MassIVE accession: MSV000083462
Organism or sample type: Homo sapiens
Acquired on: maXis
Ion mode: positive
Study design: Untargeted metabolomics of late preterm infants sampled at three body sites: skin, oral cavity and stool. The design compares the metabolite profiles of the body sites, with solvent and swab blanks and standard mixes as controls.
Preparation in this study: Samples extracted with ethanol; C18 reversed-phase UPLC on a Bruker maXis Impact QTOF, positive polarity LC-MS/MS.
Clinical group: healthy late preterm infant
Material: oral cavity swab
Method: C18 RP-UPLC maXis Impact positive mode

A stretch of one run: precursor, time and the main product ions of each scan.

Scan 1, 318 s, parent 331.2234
```text
95.089 / 0.024
105.038 / 0.271
106.041 / 0.021
125.101 / 0.024
149.065 / 1.000
150.069 / 0.120
165.061 / 0.022
```

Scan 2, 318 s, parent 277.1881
```text
79.058 / 0.060
81.074 / 0.093
91.058 / 0.075
93.072 / 0.076
95.091 / 0.062
105.039 / 0.076
105.073 / 0.089
107.089 / 0.076
109.106 / 0.072
119.090 / 0.062
121.106 / 0.065
133.105 / 0.072
135.126 / 0.055
149.100 / 0.080
151.118 / 0.056
215.033 / 0.059
227.071 / 0.075
275.288 / 0.198
277.189 / 1.000
```

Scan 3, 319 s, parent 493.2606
```text
105.039 / 0.021
135.085 / 0.028
137.101 / 0.029
149.064 / 0.054
165.133 / 0.029
197.018 / 0.024
215.031 / 0.042
249.118 / 0.037
251.139 / 0.025
261.121 / 0.023
263.092 / 0.035
267.056 / 0.027
271.134 / 0.023
285.078 / 0.045
304.175 / 0.023
305.145 / 0.028
319.117 / 0.022
337.121 / 0.022
475.123 / 0.030
491.280 / 0.072
491.318 / 0.135
493.260 / 1.000
```

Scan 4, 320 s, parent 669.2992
```text
135.087 / 0.040
169.109 / 0.156
227.152 / 0.193
228.155 / 0.041
274.285 / 0.044
287.177 / 0.075
337.119 / 0.124
353.113 / 0.064
353.216 / 0.048
353.243 / 0.063
366.157 / 0.041
369.178 / 0.038
371.225 / 0.146
429.203 / 0.089
489.225 / 0.145
490.234 / 0.044
549.253 / 0.328
550.252 / 0.101
609.274 / 0.565
610.280 / 0.186
611.276 / 0.039
669.299 / 1.000
```

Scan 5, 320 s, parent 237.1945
```text
77.040 / 0.056
81.073 / 0.048
95.052 / 0.093
105.038 / 1.000
105.071 / 0.056
106.041 / 0.045
109.068 / 0.056
121.107 / 0.053
127.115 / 0.046
133.105 / 0.097
151.117 / 0.096
163.082 / 0.218
215.031 / 0.101
```

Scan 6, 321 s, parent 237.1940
```text
77.042 / 0.047
79.059 / 0.064
81.075 / 0.050
91.059 / 0.100
95.054 / 0.051
105.038 / 1.000
105.075 / 0.058
107.089 / 0.055
109.068 / 0.044
123.122 / 0.072
127.114 / 0.067
133.106 / 0.061
147.124 / 0.053
150.071 / 0.055
151.117 / 0.137
159.125 / 0.049
163.047 / 0.047
163.080 / 0.154
```

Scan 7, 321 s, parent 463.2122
```text
105.037 / 0.029
123.086 / 0.018
125.101 / 0.021
149.069 / 0.022
150.067 / 0.018
161.104 / 0.016
165.137 / 0.019
221.076 / 0.020
227.136 / 0.021
233.087 / 0.072
261.122 / 0.021
347.123 / 0.176
348.088 / 0.017
348.129 / 0.041
429.302 / 0.016
461.234 / 0.036
461.267 / 0.048
461.298 / 0.061
463.211 / 1.000
```

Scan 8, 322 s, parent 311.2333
```text
93.072 / 0.051
95.053 / 0.084
95.090 / 0.066
103.058 / 0.054
105.038 / 0.367
105.074 / 0.066
107.054 / 0.071
117.074 / 0.091
124.117 / 0.061
128.068 / 0.051
129.075 / 0.051
130.046 / 0.073
133.072 / 0.084
137.064 / 0.134
147.049 / 0.218
149.066 / 1.000
162.074 / 0.186
202.116 / 0.101
207.088 / 0.165
215.029 / 0.063
235.085 / 0.159
252.086 / 0.053
```

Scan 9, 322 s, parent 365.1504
```text
105.039 / 0.110
107.090 / 0.055
135.121 / 0.053
139.118 / 0.052
197.020 / 0.110
215.033 / 0.117
243.103 / 0.092
273.107 / 0.053
363.226 / 0.245
365.150 / 1.000
```

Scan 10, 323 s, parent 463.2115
```text
105.039 / 0.027
125.102 / 0.030
135.123 / 0.032
149.065 / 0.063
149.103 / 0.034
153.135 / 0.045
217.154 / 0.047
227.137 / 0.085
233.089 / 0.035
243.093 / 0.096
245.083 / 0.031
245.146 / 0.046
247.100 / 0.032
255.167 / 0.089
261.117 / 0.028
273.184 / 0.028
347.125 / 0.211
348.128 / 0.051
461.234 / 0.033
461.270 / 0.066
461.305 / 0.058
463.213 / 1.000
```

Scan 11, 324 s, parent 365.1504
```text
149.068 / 0.064
197.016 / 0.055
215.031 / 0.085
247.091 / 0.052
363.230 / 0.093
363.263 / 0.046
365.150 / 1.000
```

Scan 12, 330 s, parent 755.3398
```text
95.055 / 0.018
195.125 / 0.056
196.129 / 0.019
253.167 / 0.133
254.170 / 0.060
271.182 / 0.027
313.194 / 0.068
373.211 / 0.023
385.202 / 0.026
389.242 / 0.019
395.203 / 0.038
455.226 / 0.027
515.244 / 0.074
575.264 / 0.106
576.268 / 0.047
635.295 / 0.181
636.293 / 0.112
695.315 / 0.447
696.319 / 0.174
697.321 / 0.058
753.466 / 0.021
755.338 / 1.000
```

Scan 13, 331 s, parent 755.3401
```text
131.091 / 0.019
143.087 / 0.019
195.125 / 0.029
253.170 / 0.122
254.170 / 0.040
313.192 / 0.078
314.197 / 0.020
373.217 / 0.017
385.208 / 0.026
409.271 / 0.019
445.256 / 0.019
455.223 / 0.031
515.245 / 0.087
516.247 / 0.018
575.271 / 0.118
576.268 / 0.043
635.292 / 0.194
636.298 / 0.063
695.317 / 0.475
696.319 / 0.167
697.326 / 0.035
755.341 / 1.000
```

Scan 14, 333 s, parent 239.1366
```text
95.053 / 0.102
105.038 / 1.000
106.040 / 0.054
163.082 / 0.325
```

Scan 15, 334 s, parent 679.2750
```text
335.233 / 0.030
337.118 / 0.503
338.121 / 0.139
365.150 / 1.000
365.204 / 0.021
366.153 / 0.226
367.153 / 0.035
367.197 / 0.024
385.204 / 0.065
```

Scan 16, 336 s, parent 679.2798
```text
335.232 / 0.058
337.118 / 0.514
338.121 / 0.124
365.151 / 1.000
365.211 / 0.022
366.154 / 0.245
367.162 / 0.051
369.212 / 0.037
385.198 / 0.032
```

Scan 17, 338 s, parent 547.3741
```text
97.066 / 0.025
125.102 / 0.116
153.099 / 0.029
171.109 / 0.049
189.120 / 0.077
193.127 / 0.024
217.154 / 0.059
227.135 / 0.029
233.088 / 0.214
234.088 / 0.023
245.149 / 0.053
261.118 / 0.041
335.234 / 0.106
336.232 / 0.028
337.118 / 1.000
338.120 / 0.276
339.128 / 0.030
359.257 / 0.038
369.240 / 0.037
387.250 / 0.057
529.360 / 0.035
545.370 / 0.188
```

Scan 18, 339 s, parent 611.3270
```text
89.065 / 0.017
125.100 / 0.023
149.066 / 0.021
171.114 / 0.017
189.118 / 0.021
197.085 / 0.023
211.103 / 0.059
213.120 / 0.032
227.135 / 0.034
267.166 / 0.027
337.119 / 0.035
365.150 / 0.021
399.093 / 0.021
417.108 / 0.020
423.216 / 0.198
424.217 / 0.057
437.233 / 0.077
438.231 / 0.021
441.222 / 0.018
608.358 / 0.021
609.344 / 0.065
611.329 / 1.000
```

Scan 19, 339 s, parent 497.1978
```text
89.065 / 0.023
95.089 / 0.033
97.105 / 0.033
105.039 / 0.019
133.090 / 0.020
157.110 / 0.021
159.124 / 0.028
177.112 / 0.025
194.124 / 0.054
215.026 / 0.024
233.087 / 0.136
234.090 / 0.023
261.119 / 0.116
267.062 / 0.028
283.182 / 0.022
285.079 / 0.022
305.114 / 0.028
381.109 / 0.088
382.109 / 0.033
495.246 / 0.026
495.319 / 0.049
497.197 / 1.000
```

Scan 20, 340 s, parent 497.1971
```text
89.064 / 0.009
107.089 / 0.011
125.099 / 0.011
133.090 / 0.016
139.085 / 0.012
149.066 / 0.027
149.100 / 0.015
157.089 / 0.024
197.019 / 0.009
209.129 / 0.009
215.031 / 0.017
233.087 / 0.328
234.095 / 0.035
261.122 / 0.041
285.079 / 0.014
375.153 / 0.013
381.109 / 0.284
382.113 / 0.057
383.117 / 0.018
495.270 / 0.011
495.322 / 0.014
497.197 / 1.000
```

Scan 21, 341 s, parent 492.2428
```text
105.038 / 0.139
106.040 / 0.030
117.097 / 0.029
123.086 / 0.023
133.105 / 0.034
149.040 / 0.025
149.066 / 1.000
150.068 / 0.113
163.082 / 0.031
193.062 / 0.039
193.093 / 0.059
195.105 / 0.031
211.103 / 0.030
215.032 / 0.023
233.088 / 0.282
233.125 / 0.023
285.075 / 0.024
334.114 / 0.041
377.253 / 0.021
381.109 / 0.229
489.302 / 0.090
490.295 / 0.034
```

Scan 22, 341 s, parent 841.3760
```text
167.093 / 0.011
279.184 / 0.058
280.191 / 0.028
337.121 / 0.010
339.208 / 0.060
340.216 / 0.028
357.219 / 0.009
399.231 / 0.017
421.219 / 0.015
495.268 / 0.012
541.265 / 0.019
601.290 / 0.049
661.305 / 0.057
662.315 / 0.023
721.331 / 0.094
722.332 / 0.051
723.336 / 0.020
781.354 / 0.316
782.361 / 0.118
783.352 / 0.025
839.497 / 0.012
841.377 / 1.000
```

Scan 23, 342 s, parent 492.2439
```text
105.037 / 0.232
106.041 / 0.037
109.105 / 0.056
125.103 / 0.042
145.107 / 0.046
149.030 / 0.180
149.066 / 1.000
150.070 / 0.078
153.097 / 0.043
163.081 / 0.319
164.085 / 0.043
193.098 / 0.079
233.086 / 0.202
249.118 / 0.042
249.196 / 0.040
261.119 / 0.067
277.079 / 0.136
334.103 / 0.074
381.108 / 0.317
489.308 / 0.126
490.297 / 0.053
490.349 / 0.046
```

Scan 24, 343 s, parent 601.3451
```text
123.085 / 0.137
125.102 / 0.143
149.065 / 0.124
171.109 / 0.174
189.117 / 0.138
227.135 / 0.404
228.139 / 0.098
245.146 / 0.118
261.120 / 0.349
337.116 / 0.141
365.152 / 1.000
366.153 / 0.198
397.237 / 0.093
407.071 / 0.234
409.069 / 0.117
410.233 / 0.142
413.233 / 0.168
414.240 / 0.092
438.235 / 0.096
583.333 / 0.125
598.350 / 0.642
599.353 / 0.320
```

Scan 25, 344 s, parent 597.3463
```text
125.101 / 0.026
163.081 / 0.015
171.109 / 0.033
189.122 / 0.031
211.105 / 0.069
227.136 / 0.057
245.146 / 0.017
267.169 / 0.017
337.115 / 0.022
351.229 / 0.014
387.251 / 0.036
407.069 / 0.021
409.073 / 0.015
409.235 / 0.206
410.241 / 0.037
413.228 / 0.015
425.203 / 0.015
437.231 / 0.113
438.234 / 0.017
594.339 / 0.022
595.368 / 0.282
597.348 / 1.000
```

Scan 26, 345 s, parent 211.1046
```text
77.042 / 0.065
84.964 / 0.033
95.053 / 0.118
105.038 / 1.000
106.042 / 0.095
149.065 / 0.454
150.067 / 0.037
```

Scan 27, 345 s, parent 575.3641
```text
97.105 / 0.092
109.106 / 0.056
125.101 / 0.237
143.111 / 0.060
153.098 / 0.089
171.108 / 0.202
189.120 / 0.389
227.136 / 0.382
228.141 / 0.074
233.088 / 0.085
245.147 / 0.221
261.119 / 0.577
262.123 / 0.067
337.119 / 1.000
338.121 / 0.181
365.148 / 0.395
366.156 / 0.061
369.241 / 0.158
387.253 / 0.178
415.248 / 0.105
539.338 / 0.070
557.354 / 0.073
```

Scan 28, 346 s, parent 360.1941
```text
93.076 / 0.034
95.054 / 0.036
105.038 / 0.731
106.039 / 0.049
109.105 / 0.046
119.090 / 0.036
121.032 / 0.044
125.101 / 0.032
149.066 / 0.057
163.082 / 1.000
164.084 / 0.101
165.088 / 0.067
```

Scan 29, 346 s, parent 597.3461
```text
149.065 / 0.069
163.090 / 0.046
171.109 / 0.051
189.116 / 0.085
211.098 / 0.048
227.136 / 0.092
245.150 / 0.046
283.161 / 0.099
285.074 / 0.050
337.118 / 0.160
338.121 / 0.106
351.230 / 0.045
365.153 / 0.070
371.228 / 0.138
389.179 / 0.063
407.074 / 0.234
407.248 / 0.046
409.232 / 0.094
437.237 / 0.048
594.351 / 0.114
595.366 / 1.000
597.350 / 0.534
```

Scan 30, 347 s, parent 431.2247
```text
83.053 / 0.043
85.033 / 0.044
91.059 / 0.037
105.035 / 0.068
105.075 / 0.050
107.089 / 0.304
111.048 / 0.063
119.091 / 0.993
120.092 / 0.075
123.086 / 0.060
129.058 / 0.056
133.070 / 1.000
134.073 / 0.160
135.086 / 0.854
136.090 / 0.088
147.071 / 0.084
149.065 / 0.047
197.018 / 0.053
233.090 / 0.033
285.078 / 0.044
429.236 / 0.042
429.294 / 0.052
```

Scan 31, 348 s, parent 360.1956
```text
105.038 / 0.727
106.040 / 0.069
121.033 / 0.153
122.036 / 0.033
123.085 / 0.040
125.097 / 0.036
133.109 / 0.048
149.065 / 0.050
153.096 / 0.036
153.134 / 0.029
163.082 / 1.000
164.085 / 0.109
179.077 / 0.157
197.014 / 0.030
215.030 / 0.038
277.227 / 0.040
```

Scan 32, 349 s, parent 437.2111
```text
105.036 / 0.019
107.090 / 0.018
119.091 / 0.033
120.095 / 0.020
135.091 / 0.017
149.065 / 0.021
149.143 / 0.025
151.118 / 0.015
166.048 / 0.016
197.018 / 0.018
215.032 / 0.029
243.063 / 0.017
263.087 / 0.018
285.075 / 0.018
303.128 / 0.022
351.198 / 0.017
369.210 / 0.034
371.234 / 0.015
435.290 / 0.173
437.211 / 1.000
```

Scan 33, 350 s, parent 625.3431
```text
211.102 / 0.051
227.136 / 0.044
310.191 / 0.021
393.984 / 0.023
437.232 / 0.151
438.236 / 0.034
476.009 / 0.027
478.006 / 0.042
540.026 / 0.109
541.030 / 0.027
558.037 / 0.045
622.053 / 1.000
623.056 / 0.266
625.344 / 0.514
```

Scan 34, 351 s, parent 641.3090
```text
125.102 / 0.097
149.065 / 0.122
227.137 / 0.729
228.141 / 0.101
245.078 / 0.156
263.091 / 0.234
295.235 / 0.078
301.106 / 0.169
324.154 / 0.155
335.234 / 0.134
337.118 / 0.392
337.249 / 0.125
338.121 / 0.173
369.209 / 0.082
415.184 / 0.129
453.199 / 0.799
454.198 / 0.161
471.209 / 0.403
472.211 / 0.079
638.380 / 0.078
639.361 / 0.099
641.310 / 1.000
```

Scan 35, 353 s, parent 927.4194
```text
131.090 / 0.009
247.166 / 0.008
305.203 / 0.023
365.225 / 0.044
366.227 / 0.020
425.248 / 0.026
426.254 / 0.010
611.295 / 0.013
613.316 / 0.014
627.299 / 0.010
687.334 / 0.019
747.354 / 0.019
748.357 / 0.008
807.370 / 0.068
808.371 / 0.033
809.378 / 0.014
867.255 / 0.008
867.394 / 0.195
868.401 / 0.114
869.415 / 0.031
870.410 / 0.013
927.418 / 1.000
```

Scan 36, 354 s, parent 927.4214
```text
104.110 / 0.011
247.160 / 0.012
305.201 / 0.020
306.207 / 0.010
365.226 / 0.030
366.232 / 0.012
425.250 / 0.041
426.254 / 0.017
468.331 / 0.015
613.314 / 0.033
614.320 / 0.010
627.295 / 0.013
687.326 / 0.017
747.350 / 0.035
807.374 / 0.055
808.375 / 0.028
809.376 / 0.016
867.400 / 0.230
868.399 / 0.113
869.398 / 0.044
925.539 / 0.013
927.421 / 1.000
```

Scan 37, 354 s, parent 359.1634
```text
81.073 / 0.035
83.088 / 0.045
105.037 / 0.616
106.042 / 0.052
121.033 / 0.383
122.035 / 0.051
125.101 / 0.031
133.109 / 0.061
135.123 / 0.042
149.064 / 0.034
161.069 / 0.032
163.081 / 1.000
164.085 / 0.073
179.078 / 0.214
179.145 / 0.028
180.066 / 0.029
184.082 / 0.032
215.025 / 0.028
357.218 / 0.044
357.242 / 0.042
```

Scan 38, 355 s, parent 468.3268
```text
86.100 / 0.067
104.111 / 0.235
125.005 / 0.081
184.080 / 1.000
185.084 / 0.069
258.119 / 0.021
285.253 / 0.059
450.314 / 0.032
468.327 / 0.136
```

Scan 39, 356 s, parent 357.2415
```text
83.088 / 0.097
105.038 / 0.987
105.075 / 0.061
109.107 / 0.084
111.086 / 0.067
121.034 / 0.552
133.071 / 0.056
153.098 / 0.057
157.094 / 0.062
161.066 / 0.057
163.082 / 1.000
175.107 / 0.090
179.077 / 0.423
180.077 / 0.078
184.084 / 0.060
215.028 / 0.059
317.179 / 0.071
355.293 / 0.203
```

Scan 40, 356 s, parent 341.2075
```text
77.046 / 0.023
81.072 / 0.033
105.038 / 1.000
106.043 / 0.037
107.095 / 0.028
109.106 / 0.026
137.102 / 0.025
149.068 / 0.040
163.082 / 0.987
164.086 / 0.033
215.030 / 0.032
285.138 / 0.046
317.184 / 0.044
341.207 / 0.216
```

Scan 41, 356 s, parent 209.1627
```text
77.040 / 0.063
95.053 / 0.140
105.037 / 1.000
106.042 / 0.074
109.068 / 0.049
121.104 / 0.048
149.065 / 0.544
150.068 / 0.051
179.111 / 0.100
194.136 / 0.073
209.162 / 0.162
```

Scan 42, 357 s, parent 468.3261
```text
86.099 / 0.054
104.111 / 0.213
125.005 / 0.087
184.081 / 1.000
185.084 / 0.075
285.254 / 0.051
450.313 / 0.037
468.327 / 0.113
```

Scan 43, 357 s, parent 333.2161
```text
105.037 / 0.264
106.041 / 0.024
149.065 / 1.000
150.069 / 0.122
197.020 / 0.026
215.031 / 0.039
331.204 / 0.034
333.219 / 0.049
```

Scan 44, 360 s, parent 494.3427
```text
105.038 / 0.466
106.041 / 0.042
125.005 / 0.026
149.065 / 0.725
150.069 / 0.091
179.009 / 0.048
184.080 / 0.474
185.084 / 0.029
197.020 / 0.078
215.031 / 0.124
267.064 / 0.073
273.088 / 0.032
285.075 / 0.100
334.109 / 1.000
335.113 / 0.151
336.106 / 0.033
345.077 / 0.036
371.094 / 0.139
372.099 / 0.037
389.105 / 0.100
475.125 / 0.321
476.128 / 0.108
```

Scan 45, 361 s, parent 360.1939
```text
79.057 / 0.052
81.074 / 0.077
83.090 / 0.044
95.054 / 0.034
97.104 / 0.097
105.037 / 0.362
106.043 / 0.035
107.091 / 0.066
109.105 / 0.040
125.100 / 0.113
127.117 / 0.163
145.128 / 0.075
149.065 / 1.000
150.069 / 0.156
163.082 / 0.169
163.119 / 0.036
201.156 / 0.258
217.150 / 0.162
343.259 / 0.087
```

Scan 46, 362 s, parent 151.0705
```text
77.042 / 0.264
78.046 / 0.029
95.053 / 0.324
96.056 / 0.037
105.039 / 1.000
106.042 / 0.153
149.066 / 0.169
```

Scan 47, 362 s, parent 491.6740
```text
105.038 / 0.404
106.041 / 0.032
149.065 / 0.625
150.069 / 0.062
179.008 / 0.039
184.080 / 0.032
197.020 / 0.075
215.031 / 0.113
267.064 / 0.063
273.088 / 0.027
285.075 / 0.093
334.109 / 1.000
335.112 / 0.118
336.107 / 0.024
345.077 / 0.034
371.094 / 0.130
372.098 / 0.024
389.105 / 0.093
475.124 / 0.287
476.128 / 0.085
```

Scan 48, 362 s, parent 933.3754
```text
469.065 / 0.091
619.247 / 1.000
620.251 / 0.345
621.249 / 0.116
622.252 / 0.026
637.259 / 0.119
638.262 / 0.039
```

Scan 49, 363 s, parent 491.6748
```text
105.038 / 0.498
106.041 / 0.040
149.066 / 0.736
150.069 / 0.078
160.998 / 0.025
179.009 / 0.048
184.081 / 0.029
197.020 / 0.086
215.031 / 0.138
267.064 / 0.077
273.087 / 0.028
285.076 / 0.107
334.110 / 1.000
335.113 / 0.119
336.107 / 0.026
345.078 / 0.040
371.096 / 0.140
372.098 / 0.029
389.106 / 0.101
390.110 / 0.021
475.125 / 0.319
476.129 / 0.090
```

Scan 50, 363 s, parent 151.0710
```text
77.042 / 0.260
78.046 / 0.028
95.053 / 0.365
96.057 / 0.051
105.040 / 1.000
106.043 / 0.150
149.066 / 0.159
```

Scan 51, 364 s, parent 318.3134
```text
105.038 / 0.487
106.041 / 0.268
149.066 / 1.000
150.069 / 0.890
151.071 / 0.074
```

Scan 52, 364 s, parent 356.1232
```text
95.053 / 0.022
105.038 / 0.476
106.042 / 0.028
149.066 / 1.000
150.069 / 0.046
160.997 / 0.024
179.008 / 0.051
197.020 / 0.079
215.031 / 0.134
267.065 / 0.031
285.077 / 0.045
311.092 / 0.063
```

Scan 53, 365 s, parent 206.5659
```text
77.043 / 0.135
95.053 / 0.258
105.039 / 1.000
106.043 / 0.052
117.006 / 0.041
150.990 / 0.275
151.992 / 0.035
160.998 / 0.187
169.002 / 0.064
179.011 / 0.290
197.020 / 0.841
198.023 / 0.035
```

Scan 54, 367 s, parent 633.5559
```text
97.105 / 0.055
105.038 / 0.047
109.105 / 0.044
111.122 / 0.077
141.133 / 0.046
149.066 / 1.000
150.069 / 0.100
151.118 / 0.056
155.114 / 0.040
155.150 / 0.051
165.136 / 0.036
179.149 / 0.037
245.236 / 0.127
253.262 / 0.056
263.248 / 0.183
264.250 / 0.039
281.259 / 0.326
282.263 / 0.059
299.271 / 0.224
300.274 / 0.045
315.138 / 0.040
337.119 / 0.118
```

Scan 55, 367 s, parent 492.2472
```text
104.112 / 0.067
105.038 / 0.396
106.042 / 0.027
149.066 / 0.616
150.069 / 0.061
184.081 / 0.298
197.020 / 0.061
215.031 / 0.123
267.065 / 0.057
273.089 / 0.034
285.075 / 0.078
311.268 / 0.034
334.110 / 1.000
335.113 / 0.111
336.107 / 0.034
345.080 / 0.035
355.232 / 0.038
371.094 / 0.132
373.242 / 0.033
389.108 / 0.112
475.126 / 0.277
476.126 / 0.070
```

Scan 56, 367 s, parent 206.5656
```text
77.042 / 0.101
95.052 / 0.273
105.040 / 1.000
106.049 / 0.076
117.007 / 0.066
150.991 / 0.405
160.997 / 0.190
162.003 / 0.051
169.003 / 0.153
179.008 / 0.278
197.020 / 0.654
```

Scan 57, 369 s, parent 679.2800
```text
337.119 / 0.500
338.123 / 0.106
365.151 / 1.000
366.154 / 0.224
367.158 / 0.031
367.224 / 0.038
677.467 / 0.021
```

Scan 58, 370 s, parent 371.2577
```text
83.089 / 0.284
97.105 / 0.872
105.038 / 0.384
107.089 / 0.258
109.106 / 0.168
125.101 / 1.000
126.104 / 0.125
127.116 / 0.323
135.085 / 0.130
149.066 / 0.876
171.108 / 0.300
189.121 / 0.323
197.017 / 0.114
215.030 / 0.121
227.067 / 0.231
227.137 / 0.167
245.080 / 0.641
263.091 / 0.507
285.076 / 0.146
301.110 / 0.125
319.121 / 0.245
371.260 / 0.492
```

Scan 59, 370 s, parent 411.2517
```text
83.089 / 0.044
93.074 / 0.040
105.040 / 0.074
123.122 / 0.038
133.070 / 0.042
149.065 / 0.069
179.006 / 0.040
245.080 / 0.062
257.057 / 0.062
411.252 / 1.000
```

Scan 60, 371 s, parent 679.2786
```text
337.118 / 0.553
338.122 / 0.114
365.151 / 1.000
365.244 / 0.037
366.155 / 0.220
367.157 / 0.028
383.189 / 0.068
387.091 / 0.027
405.101 / 0.021
```

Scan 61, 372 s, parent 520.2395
```text
86.101 / 0.022
105.038 / 0.092
125.005 / 0.041
149.066 / 0.798
150.070 / 0.081
184.081 / 1.000
185.083 / 0.062
193.094 / 0.049
337.143 / 0.041
337.286 / 0.030
```

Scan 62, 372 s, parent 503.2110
```text
99.048 / 0.031
105.038 / 0.117
121.033 / 0.022
149.066 / 1.000
150.069 / 0.124
193.094 / 0.042
203.188 / 0.020
282.095 / 0.076
361.289 / 0.112
362.294 / 0.039
373.240 / 0.022
```

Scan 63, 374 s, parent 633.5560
```text
95.090 / 0.105
97.105 / 0.163
111.122 / 0.113
123.122 / 0.119
125.138 / 0.141
133.108 / 0.096
141.134 / 0.219
149.066 / 0.733
155.150 / 0.273
179.150 / 0.102
189.120 / 0.118
245.236 / 0.271
253.263 / 0.251
263.247 / 0.305
264.251 / 0.112
279.246 / 0.275
281.259 / 0.831
282.265 / 0.100
297.255 / 0.143
299.271 / 1.000
300.273 / 0.179
337.119 / 0.200
```
